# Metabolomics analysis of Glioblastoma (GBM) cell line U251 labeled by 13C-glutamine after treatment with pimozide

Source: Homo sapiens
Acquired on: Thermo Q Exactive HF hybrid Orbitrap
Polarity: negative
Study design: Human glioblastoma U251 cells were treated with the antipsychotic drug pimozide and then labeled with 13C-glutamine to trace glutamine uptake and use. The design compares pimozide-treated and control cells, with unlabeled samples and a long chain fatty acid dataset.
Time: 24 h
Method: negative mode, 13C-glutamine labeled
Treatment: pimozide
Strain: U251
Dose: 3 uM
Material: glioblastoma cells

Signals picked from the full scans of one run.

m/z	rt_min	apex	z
230.007	1.66	3.5e5	-
297.070	1.66	3.1e5	-
404.015	1.66	2.1e5	-
228.010	1.66	9.0e5	-
381.042	1.66	6.7e5	-
243.098	1.66	5.7e5	-
281.054	1.66	5.2e5	-
227.103	1.66	4.6e5	-
229.083	1.66	2.6e5	-
237.061	1.66	2.2e5	-
290.088	1.66	1.9e5	-
563.952	1.66	1.9e5	-
592.041	1.66	1.9e5	-
242.078	1.66	1.5e6	-
159.023	1.66	1.5e6	-
285.122	1.66	1.4e6	-
698.078	1.66	1.3e6	1
203.067	1.66	1.3e6	1
111.020	1.66	1.3e6	-
280.105	1.66	1.2e6	-
149.046	1.66	1.2e6	-
278.054	1.66	1.1e6	-
173.057	1.66	9.3e5	-
217.119	1.66	9.2e5	-
114.030	1.66	8.8e5	-
243.062	1.66	7.8e5	-
68.050	1.66	7.6e5	-
286.054	1.66	6.0e5	-
576.029	1.66	6.0e5	-
558.063	1.66	5.6e5	1
302.031	1.66	5.1e5	-
244.130	1.66	4.7e5	-
390.115	1.66	4.3e5	-
521.103	1.66	4.2e5	-
158.020	1.66	4.1e5	-
262.043	1.66	3.9e5	-
125.001	1.66	3.8e5	-
280.051	1.66	3.3e5	-
397.092	1.66	3.3e5	-
326.038	1.66	3.2e5	-
537.080	1.66	3.2e5	-
498.076	1.66	3.1e5	-
203.019	1.66	3.0e5	-
497.094	1.66	2.9e5	-
139.051	1.66	2.8e5	-
92.034	1.66	2.8e5	-
171.029	1.66	2.3e5	-
369.098	1.66	2.1e5	-
563.049	1.66	2.0e5	-
189.051	1.66	1.7e5	-
124.991	1.66	1.7e6	-
588.074	1.66	1.6e6	1
87.009	1.66	1.4e6	-
332.109	1.66	1.3e6	-
114.020	1.66	1.2e6	-
179.057	1.66	1.2e6	-
149.028	1.66	1.2e6	-
134.047	1.66	1.1e6	-
176.056	1.66	9.5e5	-
288.083	1.66	9.4e5	-
156.030	1.66	8.8e5	-
180.061	1.66	8.1e5	-
88.040	1.66	8.0e5	-
119.035	1.66	7.9e5	-
221.030	1.66	7.2e5	-
259.057	1.66	6.8e5	-
144.012	1.66	6.3e5	-
152.035	1.66	5.5e5	-
662.604	1.66	5.4e5	-
111.009	1.66	5.4e5	-
189.033	1.66	5.2e5	-
205.035	1.66	4.9e5	-
225.008	1.66	4.4e5	-
702.086	1.66	3.9e5	-
434.053	1.66	3.8e5	-
249.055	1.66	3.7e5	-
71.014	1.66	3.6e5	-
162.041	1.66	3.6e5	-
274.384	1.66	3.5e5	-
187.042	1.66	3.5e5	-
207.051	1.66	3.2e5	-
166.051	1.66	2.9e5	-
658.157	1.66	2.9e5	-
102.056	1.66	1.9e5	-
253.040	1.67	5.3e5	-
132.030	1.67	3.9e5	-
80.028	1.67	3.1e5	-
653.139	1.67	4.5e5	-
204.033	1.67	3.6e5	-
566.089	1.67	3.1e5	-
254.071	1.67	8.7e5	-
100.023	1.67	6.1e5	-
209.050	1.67	3.8e5	-
94.674	1.67	3.1e5	-
242.028	1.67	2.9e5	-
503.105	1.67	2.7e5	-
401.015	1.67	2.3e5	-
463.999	1.67	5.7e5	-
720.060	1.67	5.1e5	-
248.023	1.67	4.2e5	-
